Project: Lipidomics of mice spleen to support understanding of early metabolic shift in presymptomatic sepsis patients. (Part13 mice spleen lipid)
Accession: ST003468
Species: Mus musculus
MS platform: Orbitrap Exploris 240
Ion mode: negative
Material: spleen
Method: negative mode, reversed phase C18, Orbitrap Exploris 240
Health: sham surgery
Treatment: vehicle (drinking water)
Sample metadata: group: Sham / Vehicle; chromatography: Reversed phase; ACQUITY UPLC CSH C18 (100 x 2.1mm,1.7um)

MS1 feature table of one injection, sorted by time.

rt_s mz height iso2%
426 902.591 3.1e5 -
430 844.531 4.5e5 14
430 888.059 4.4e5 69
430 886.060 3.1e5 -
430 859.198 2.7e5 80
430 720.222 2.1e5 56
430 815.232 1.4e5 -
430 920.169 1.4e5 84
430 710.193 1.2e5 84
430 894.092 1.2e5 -
430 956.102 1.8e5 88
430 946.070 1.6e5 110
430 974.489 1.5e5 -
430 912.518 1.4e5 -
430 933.134 1.2e5 54
431 916.146 3.9e5 59
431 906.501 2.3e5 19
431 701.297 1.7e5 33
431 766.515 1.5e5 43
431 901.245 9.8e4 45
432 937.177 1.6e5 -
433 863.160 1.6e5 65
433 736.492 1.6e5 -
433 931.146 1.2e5 -
433 1007.148 1.0e5 99
433 585.329 2.3e5 -
434 817.158 3.6e5 61
434 1151.480 1.5e5 -
434 1005.493 1.2e5 -
435 985.471 1.8e5 -
435 970.521 1.4e5 -
435 1089.510 1.2e5 -
435 1015.507 7.3e5 17
435 1083.494 3.7e5 -
435 1021.522 3.1e5 20
435 727.107 1.8e5 56
435 943.507 1.8e5 56
435 1030.465 1.2e5 -
435 984.467 1.2e5 -
435 1099.461 1.1e5 -
436 893.155 4.9e5 83
436 1001.518 2.4e5 -
436 983.517 2.2e5 -
436 861.552 1.6e5 -
436 803.104 1.5e5 75
437 491.359 2.7e5 -
437 231.932 2.0e5 -
437 969.511 1.4e5 -
437 371.066 1.1e5 -
438 910.522 2.4e5 -
438 1086.475 2.0e5 -
438 297.047 1.5e5 -
438 1026.511 9.9e4 -
439 830.495 4.4e5 19
439 878.522 3.4e5 12
439 760.513 3.0e5 -
439 877.215 2.7e5 -
439 878.216 2.7e5 63
439 978.507 1.2e5 -
439 461.116 1.1e5 -
439 1024.504 5.0e5 -
439 803.196 3.5e5 -
439 884.518 2.5e5 -
439 892.464 2.1e5 -
440 816.531 6.0e5 50
440 962.534 4.5e5 17
440 940.539 1.9e5 32
440 960.453 1.4e5 -
440 952.505 1.1e5 -
440 1014.481 1.1e5 -
440 203.082 1.0e5 -
441 804.197 3.2e5 35
441 1017.484 1.4e5 -
441 1040.478 1.1e5 -
441 1087.481 1.1e5 -
441 492.362 1.1e5 -
441 972.491 1.1e5 -
441 493.242 5.7e5 -
441 843.549 2.8e5 -
441 946.493 1.6e5 -
441 1085.476 1.2e5 -
442 911.569 2.9e5 31
442 1025.509 2.5e5 -
442 1092.492 2.4e5 20
442 830.570 1.4e5 -
442 522.195 1.1e5 -
443 1154.464 1.3e5 -
443 1031.536 1.2e5 -
443 721.501 1.1e5 -
444 299.002 4.6e5 -
444 271.007 1.0e5 -
445 346.018 2.5e5 -
445 814.501 1.0e5 -
446 720.497 2.0e5 -
447 254.957 1.1e5 -
447 219.845 6.9e5 -
447 221.842 4.6e5 -
447 879.593 1.3e5 -
447 263.889 1.2e5 -
448 207.837 2.9e5 -
448 492.109 2.0e5 -
448 229.921 1.8e5 -
448 257.819 1.8e5 -
448 255.822 1.7e5 -
448 308.908 1.3e5 -
448 231.918 1.2e5 -
449 205.840 2.8e5 -
449 261.892 2.1e5 -
449 815.504 1.1e5 -
449 209.834 1.0e5 -
449 914.027 1.0e5 -
449 248.900 1.0e5 -
449 959.055 1.0e5 -
450 969.084 2.0e5 -
450 1050.520 1.9e5 -
450 252.996 1.6e5 -
450 203.087 4.5e5 -
450 918.480 2.5e5 -
450 203.082 2.4e5 -
450 954.050 2.4e5 40
450 937.106 2.3e5 -
450 842.547 2.0e5 -
450 983.537 2.0e5 -
450 968.085 1.7e5 -
450 794.139 1.3e5 -
450 971.081 1.3e5 -
450 965.079 9.9e4 -
451 861.550 6.5e5 18
451 859.185 4.8e5 70
451 892.172 3.8e5 -
451 954.123 3.0e5 -
451 982.087 2.1e5 65
451 900.498 1.9e5 -
451 880.152 1.8e5 -
451 988.550 1.7e5 -
451 930.112 1.6e5 -
451 882.152 1.2e5 -
451 960.052 1.1e5 -
452 920.562 6.4e5 17
452 894.481 4.4e5 -
452 653.087 3.5e5 32
452 955.122 2.9e5 -
452 570.466 1.9e5 -
452 597.484 1.3e5 -
452 1007.147 1.1e5 -
452 937.546 1.1e5 -
452 206.966 1.1e5 -
452 832.511 5.8e5 -
452 936.103 4.6e5 -
452 856.511 3.2e5 -
452 962.081 2.7e5 97
452 952.050 2.5e5 -
452 962.468 2.4e5 -
452 671.099 2.0e5 -
452 955.450 1.8e5 -
452 1030.456 1.4e5 -
452 919.206 1.3e5 -
453 894.160 6.0e5 -
453 893.159 5.8e5 -
453 931.153 4.9e5 -
453 648.481 3.1e5 -
453 982.533 3.1e5 -
453 953.123 2.9e5 -
453 853.134 2.8e5 100
453 744.051 2.7e5 -
453 203.074 2.3e5 -
453 494.245 1.9e5 -
453 803.105 1.8e5 57
453 772.528 1.8e5 -
453 228.960 1.7e5 -
453 926.499 1.6e5 -
453 881.154 1.5e5 -
453 848.484 1.4e5 -
453 1112.491 1.3e5 -
453 924.493 1.3e5 -
453 1118.508 1.2e5 -
453 673.097 1.2e5 -
453 936.538 1.1e5 -
454 580.495 4.5e5 -
454 895.486 2.3e5 -
454 855.585 2.3e5 -
454 201.071 1.5e5 -
454 672.100 1.5e5 -
454 868.486 1.4e5 -
454 994.489 1.4e5 -
454 904.536 1.3e5 -
454 1051.525 1.1e5 -
454 883.152 1.0e5 -
454 206.979 9.9e4 -
454 878.512 1.3e5 -
454 968.175 1.1e5 -
455 984.529 1.3e5 -
456 734.533 2.0e5 -
456 878.122 1.1e5 -
456 685.151 3.0e5 49
456 887.529 1.7e5 -
457 916.539 2.0e5 -
457 1006.522 1.7e5 -
457 993.486 1.6e5 -
457 954.508 1.3e5 -
457 600.098 1.2e5 -
457 1017.487 1.2e5 -
457 879.121 1.1e5 -
458 793.535 3.3e5 -
458 834.566 1.6e5 -
458 928.507 1.5e5 -
458 373.045 1.2e5 -
458 923.138 1.0e5 -
458 854.522 4.1e5 -
458 505.051 4.0e5 -
458 445.084 3.8e5 -
458 872.553 2.8e5 -
458 969.172 1.2e5 -
458 1063.480 1.1e5 -
458 917.165 1.1e5 -
459 593.122 7.7e5 -
459 1000.505 5.6e5 18
459 953.094 3.0e5 -
459 794.531 2.9e5 -
459 860.519 2.8e5 44
459 641.106 2.0e5 -
459 948.491 1.6e5 -
459 917.543 1.4e5 -
459 857.117 1.3e5 -
459 916.165 1.2e5 -
459 950.495 1.2e5 -
459 920.497 1.1e5 -
459 764.544 1.1e5 -
459 843.209 1.1e5 -
459 1006.458 1.0e5 -
459 939.479 9.9e4 -
460 792.531 6.8e5 -
460 829.193 5.3e5 64
460 757.191 4.9e5 -
460 758.191 4.2e5 29
460 819.550 3.3e5 -
460 1068.493 2.2e5 -
460 922.495 2.1e5 -
460 849.085 1.7e5 -
460 847.086 1.7e5 -
460 1061.475 1.5e5 -
460 990.478 1.4e5 -
460 828.196 1.4e5 -
460 642.107 1.4e5 -
460 1016.479 1.3e5 -
460 898.081 1.1e5 -
460 938.533 4.9e5 -
460 1062.476 2.3e5 -
460 900.121 2.1e5 -
460 855.526 1.9e5 -
460 942.066 1.5e5 106
460 1007.534 1.5e5 -
460 507.049 1.4e5 -
461 820.188 8.2e5 54
461 882.055 4.4e5 108
461 952.096 3.2e5 -
461 688.492 2.5e5 -
461 886.519 2.0e5 -
461 848.086 1.5e5 -
461 888.533 1.0e5 -
462 1130.463 1.6e5 -
462 890.090 1.2e5 -
462 850.084 1.1e5 -
462 891.090 1.1e5 -
462 204.974 1.7e5 -
463 858.526 1.4e5 -
463 689.495 1.3e5 -
465 263.889 1.5e5 -
467 708.496 9.9e4 -
467 255.822 2.0e5 -
467 217.866 1.9e5 -
467 257.819 1.8e5 -
467 223.839 1.1e5 -
468 852.063 3.8e5 109
468 207.837 3.4e5 -
469 205.840 3.1e5 -
469 761.581 1.4e5 -
469 607.328 1.3e5 -
469 876.496 1.0e5 -
469 857.059 1.0e5 -
470 862.091 5.4e5 81
470 221.842 5.2e5 -
470 808.508 2.3e5 -
470 815.174 1.2e5 -
470 816.175 1.1e5 -
470 940.161 1.0e5 42
471 949.181 3.4e5 -
471 521.082 3.4e5 -
471 872.119 2.0e5 47
471 1007.148 2.0e5 91
471 938.466 1.3e5 -
471 931.134 1.3e5 -
471 929.131 1.1e5 -
471 833.189 6.7e5 63
471 869.165 5.8e5 95
471 880.194 4.4e5 -
471 567.088 3.9e5 35
471 870.479 2.3e5 26
471 818.547 1.8e5 -
471 817.160 1.5e5 -
471 896.188 1.4e5 -
471 932.101 1.4e5 -
472 893.155 7.0e5 77
472 947.182 4.4e5 -
472 803.105 3.2e5 71
472 958.533 2.7e5 21
472 261.892 2.2e5 -
472 933.104 1.4e5 36
472 964.549 1.3e5 -
472 898.187 1.2e5 32
472 822.469 1.0e5 -
473 879.193 4.9e5 -
473 896.562 4.7e5 16
473 881.193 4.2e5 23
473 872.165 3.0e5 -
473 814.538 3.0e5 -
473 522.083 1.6e5 -
473 863.162 1.4e5 -
473 864.162 1.4e5 38
473 875.485 1.1e5 -
473 946.578 1.1e5 -
473 998.423 1.1e5 -
473 523.080 1.0e5 -
473 806.495 7.8e5 -
473 868.465 4.8e5 -
473 936.452 2.7e5 -
473 1026.520 1.7e5 -
474 796.466 1.4e5 45
474 836.475 1.3e5 -
474 271.921 1.3e5 -
474 1004.439 1.1e5 -
475 219.845 7.5e5 -
475 502.137 2.9e5 73
475 215.868 2.8e5 -
475 492.109 2.4e5 -
475 494.106 2.2e5 37
475 874.481 2.1e5 -
475 512.166 1.9e5 37
475 308.908 1.3e5 -
475 209.834 1.2e5 -
475 221.889 1.1e5 -
475 219.892 9.9e4 -
475 764.545 8.1e5 -
475 773.533 2.1e5 18
475 231.918 1.2e5 -
475 254.957 1.1e5 -
479 310.931 1.7e5 -
479 1084.131 1.1e5 -
479 1046.116 4.8e5 -
479 1134.149 1.4e5 -
479 1075.108 1.1e5 -
480 288.936 2.3e5 -
480 1071.065 2.2e5 -
480 746.513 1.7e5 -
480 1063.124 1.3e5 -
480 294.885 1.1e5 -
480 320.886 1.0e5 -
480 954.128 1.0e5 -
481 1071.178 3.4e5 -
481 1100.133 3.0e5 -
481 993.201 2.0e5 -
481 1048.117 1.7e5 -
481 955.125 1.3e5 -
481 304.914 7.7e5 -
481 1090.104 5.3e5 104
481 1065.214 3.4e5 -
481 790.539 3.4e5 -
481 1094.100 3.1e5 -
481 1038.130 2.4e5 -
481 372.901 2.1e5 -
481 434.872 2.0e5 -
481 502.859 1.5e5 -
481 508.876 1.4e5 -
481 1039.202 1.3e5 -
482 1068.064 5.0e5 -
482 1073.178 3.8e5 35
482 1055.092 3.5e5 -
482 995.198 2.7e5 -
482 998.122 2.5e5 -
482 1066.066 2.5e5 -
482 1054.096 2.4e5 -
482 1078.109 2.4e5 -
482 742.160 2.1e5 -
482 952.283 2.1e5 -
482 1028.193 1.9e5 -
482 1090.182 1.8e5 -
482 953.330 1.8e5 -
482 317.072 1.6e5 -
482 1058.097 1.6e5 -
482 570.846 1.6e5 -
482 954.279 1.6e5 -
482 1036.156 1.4e5 -
482 377.272 1.0e5 -
482 998.191 1.0e5 -
483 203.087 5.5e5 -
483 836.581 5.4e5 23
483 1072.179 3.1e5 -
483 996.124 3.0e5 -
483 976.233 2.7e5 -
483 440.888 2.1e5 -
